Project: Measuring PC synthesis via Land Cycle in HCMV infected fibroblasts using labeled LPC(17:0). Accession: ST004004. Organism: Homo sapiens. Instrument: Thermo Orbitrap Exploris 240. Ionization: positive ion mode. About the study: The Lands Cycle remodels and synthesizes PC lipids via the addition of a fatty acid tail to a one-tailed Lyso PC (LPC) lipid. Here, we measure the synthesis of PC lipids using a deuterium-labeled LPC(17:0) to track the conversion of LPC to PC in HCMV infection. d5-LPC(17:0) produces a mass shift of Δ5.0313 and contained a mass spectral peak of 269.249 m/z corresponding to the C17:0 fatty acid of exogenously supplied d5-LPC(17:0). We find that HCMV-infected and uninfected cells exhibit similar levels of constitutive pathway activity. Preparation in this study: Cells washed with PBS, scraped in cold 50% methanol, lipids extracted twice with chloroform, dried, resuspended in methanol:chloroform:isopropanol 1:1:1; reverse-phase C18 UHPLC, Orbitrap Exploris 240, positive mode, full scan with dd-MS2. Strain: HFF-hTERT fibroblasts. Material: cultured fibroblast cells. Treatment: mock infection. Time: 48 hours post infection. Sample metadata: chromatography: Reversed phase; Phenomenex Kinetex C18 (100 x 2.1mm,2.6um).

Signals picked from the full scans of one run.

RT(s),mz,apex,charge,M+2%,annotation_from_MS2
707,906.847,2.4e6,1,24,
707,827.709,1.0e6,1,17,
707,968.863,9.4e5,1,-,
708,645.558,5.8e6,1,12,
708,640.602,3.1e6,1,12,CE 16:1; C43H74O2 [M+NH4]+
708,724.696,2.8e6,1,12,
709,1268.127,1.2e6,1,40,
711,690.618,2.6e6,1,11,CE 20:4; C47H76O2 [M+NH4]+
711,774.711,2.4e6,1,17,
711,695.573,1.8e6,1,16,
712,932.862,3.0e6,1,21,
712,922.784,1.4e6,1,-,
713,853.724,1.5e6,1,19,C53H98O6 [M+Na]+
714,848.769,6.4e6,1,17,TG 50:2; C53H98O6 [M+NH4]+
714,810.753,7.7e5,1,16,
715,716.633,1.3e7,1,14,CE 22:5; C49H78O2 [M+NH4]+
715,800.727,6.5e6,1,18,
715,721.589,6.0e6,1,14,
715,737.563,1.3e6,1,9,
715,786.711,1.1e6,1,21,
715,758.680,1.1e6,1,-,
716,666.618,4.9e6,1,12,CE 18:2; C45H76O2 [M+NH4]+
717,671.573,4.3e6,1,12,
717,750.711,3.4e6,1,17,
718,633.558,7.4e5,1,12,
719,879.740,2.5e6,1,20,
719,916.831,7.5e5,1,-,
720,874.784,1.1e7,1,19,
720,958.878,6.6e6,1,22,
720,836.769,1.5e6,1,14,TG 49:1; C52H98O6 [M+NH4]+
720,944.863,1.4e6,1,-,
720,920.863,9.6e5,1,22,C58H114NO6+
721,924.800,1.2e6,1,19,TG 56:6; C59H102O6 [M+NH4]+
723,659.573,1.6e6,1,14,
723,716.633,1.4e6,1,-,CE 22:5; C49H78O2 [M+NH4]+
723,800.727,1.2e6,1,-,
723,721.589,8.8e5,1,18,
724,654.618,9.6e5,1,11,
724,738.712,7.5e5,1,17,
724,946.879,7.4e5,1,25,
725,900.800,1.0e7,1,21,
725,984.894,5.0e6,1,25,
725,905.755,2.4e6,1,19,
725,862.784,1.2e6,1,17,
725,970.878,1.0e6,1,-,
725,742.649,2.0e6,1,12,CE 24:6; C51H80O2 [M+NH4]+
725,826.743,1.2e6,1,21,
725,747.604,9.0e5,1,15,
727,824.769,6.3e6,1,17,
727,908.862,4.1e6,1,21,
727,829.724,1.5e6,1,18,
727,894.847,7.6e5,1,19,
730,776.727,3.7e6,1,19,
730,697.589,2.5e6,1,14,
731,934.878,7.1e6,1,20,
731,692.633,4.4e6,1,14,CE 20:3; C47H78O2 [M+NH4]+
731,855.740,2.7e6,1,20,
732,850.784,1.8e7,1,18,
732,920.862,1.6e6,1,23,
732,1317.219,1.1e6,1,-,
732,1322.174,8.8e5,1,-,
732,892.831,8.7e5,1,-,
733,647.573,7.6e6,1,11,
733,726.711,3.4e6,1,14,
733,1272.158,3.0e6,1,51,
733,1250.176,9.5e5,1,35,
734,1267.203,3.1e6,1,51,
734,642.618,2.9e6,1,12,
734,1896.742,7.9e5,1,105,
734,718.649,3.3e6,1,13,CE 22:4; C49H80O2 [M+NH4]+
734,723.604,1.2e6,1,13,
734,802.742,1.1e6,1,26,
735,1298.174,1.3e6,1,44,
736,881.755,2.0e6,1,23,
736,1293.218,1.3e6,1,49,
737,876.800,2.1e7,1,19,TG 52:2; C55H102O6 [M+NH4]+
737,960.894,6.5e6,1,23,
737,946.878,1.5e6,1,-,
737,918.847,7.9e5,1,-,
739,369.351,4.8e7,1,4,
739,668.633,4.0e7,1,13,CE 18:1; C45H78O2 [M+NH4]+
739,1319.234,1.9e7,1,47,C90H160NO4+
739,673.588,1.5e7,1,13,
739,752.727,1.2e7,1,16,
739,1324.189,6.3e6,1,53,
739,738.711,2.3e6,1,14,
739,710.680,1.9e6,1,13,
739,838.784,1.2e6,1,17,TG 49:0; C52H100O6 [M+NH4]+
739,1974.789,1.1e6,1,-,
739,1019.950,1.1e6,1,39,
739,1302.208,8.9e5,1,62,
739,1969.833,7.4e5,1,94,
740,689.563,1.1e6,1,13,
740,706.649,9.8e5,1,24,CE 21:3; C48H80O2 [M+NH4]+
741,926.815,1.2e6,1,26,C59H108NO6+
743,902.816,1.3e7,1,21,TG 54:3; C57H104O6 [M+NH4]+
743,986.910,5.7e6,1,27,
743,907.771,2.9e6,1,18,
743,744.665,2.3e6,1,15,CE 24:5; C51H82O2 [M+NH4]+
743,944.863,7.8e5,1,-,
743,972.894,1.2e6,1,-,
743,828.758,1.0e6,1,24,
743,661.589,1.0e6,1,13,
743,749.620,8.8e5,1,18,
744,864.800,1.4e6,1,21,TG 51:1; C54H102O6 [M+NH4]+
745,948.894,8.5e5,1,26,
746,694.649,4.7e6,1,13,CE 20:2; C47H80O2 [M+NH4]+
746,778.743,4.1e6,1,19,
746,699.604,4.0e6,1,13,
746,952.831,7.3e5,1,18,TG 58:6; C61H106O6 [M+NH4]+
746,764.727,7.2e5,1,-,
750,890.816,1.0e6,1,18,TG 53:2; C56H104O6 [M+NH4]+
752,936.894,4.6e6,1,22,
752,770.680,1.1e6,1,15,
752,922.878,9.3e5,1,20,
753,852.800,5.8e6,1,17,
753,857.755,1.4e6,1,21,
753,687.604,1.2e6,1,12,
753,928.831,1.2e6,1,-,TG 56:4; C59H106O6 [M+NH4]+
753,682.649,8.1e5,1,13,
753,766.743,7.4e5,1,15,
755,720.665,3.9e6,1,16,CE 22:3; C49H82O2 [M+NH4]+
755,804.758,3.2e6,1,18,
755,725.620,2.8e6,1,14,
757,878.816,1.1e7,1,19,TG 52:1; C55H104O6 [M+NH4]+
757,962.910,6.8e6,1,24,
757,883.771,2.5e6,1,18,C55H104O6 [M+Na]+
757,948.894,1.4e6,1,18,
757,920.862,8.4e5,1,-,
762,909.787,1.5e6,1,20,
762,904.831,8.2e6,1,22,TG 54:2; C57H106O6 [M+NH4]+
762,988.925,4.3e6,1,25,
762,754.743,3.4e6,1,18,
762,1328.221,2.0e6,1,51,
762,1323.266,1.4e6,1,52,
762,746.680,1.1e6,1,15,CE 24:4; C51H84O2 [M+NH4]+
762,974.910,9.4e5,1,-,
763,369.352,8.3e6,1,4,
763,675.604,5.8e6,1,12,
763,670.649,2.0e6,1,11,
763,740.727,7.7e5,1,12,
767,701.620,4.3e6,1,13,
767,696.665,4.0e6,1,12,
767,780.758,3.4e6,1,15,
767,930.847,1.2e6,1,20,
767,1014.941,7.6e5,1,27,
774,722.681,1.3e6,1,14,
774,727.636,9.3e5,1,15,
774,806.774,9.3e5,1,18,
777,880.832,2.9e6,1,19,TG 52:0; C55H106O6 [M+NH4]+
777,964.926,2.0e6,1,25,
777,885.787,7.5e5,1,18,C55H106NaO6+
781,906.847,2.9e6,1,20,TG 54:1; C57H108O6 [M+NH4]+
781,990.941,2.0e6,1,28,
782,748.696,3.3e6,1,15,CE 24:3; C51H86O2 [M+NH4]+
782,832.790,2.3e6,1,20,
782,753.651,1.9e6,1,14,
782,369.352,8.6e5,1,-,
786,932.863,1.1e6,1,-,TG 56:2; C59H110O6 [M+NH4]+
794,369.352,1.6e6,1,5,
794,729.651,1.9e6,1,15,
794,808.790,1.7e6,1,20,
794,724.696,1.7e6,1,15,
800,992.957,1.4e6,1,31,
800,750.711,9.7e5,1,18,
800,834.805,8.2e5,1,17,
800,755.667,8.1e5,1,15,
801,908.863,2.1e6,1,21,TG 54:0; C57H110O6 [M+NH4]+
808,776.727,2.1e6,1,16,
808,860.821,1.5e6,1,22,
808,781.682,1.3e6,1,16,
809,960.894,8.3e5,1,-,C61H118NO6+
817,922.857,1.1e6,1,23,
821,752.727,5.0e6,1,16,
821,836.821,4.6e6,1,20,
821,757.682,4.4e6,1,16,
821,369.352,3.4e6,1,4,
821,948.873,1.4e6,1,27,
821,822.805,8.4e5,1,21,
826,778.743,9.2e5,1,-,
826,862.836,7.4e5,1,18,
844,759.698,9.1e5,1,16,
844,838.836,8.7e5,1,21,
845,864.852,2.0e6,1,24,
845,369.352,1.7e6,1,5,
846,780.758,2.6e6,1,16,
846,785.714,2.0e6,1,18,
1052,441.225,1.4e6,-,-,
1066,399.178,2.3e6,-,-,
1066,489.225,8.6e5,-,-,
1070,436.269,1.1e6,-,-,
1078,492.405,2.2e6,-,-,
1082,209.117,8.1e5,-,-,
1083,394.222,1.5e6,-,-,
1094,209.117,7.3e5,-,-,
1108,209.117,7.2e5,-,-,
1141,376.212,1.2e6,-,-,
1141,209.117,9.3e5,-,-,
1161,209.117,7.7e5,-,-,
1251,358.201,1.5e6,1,-,
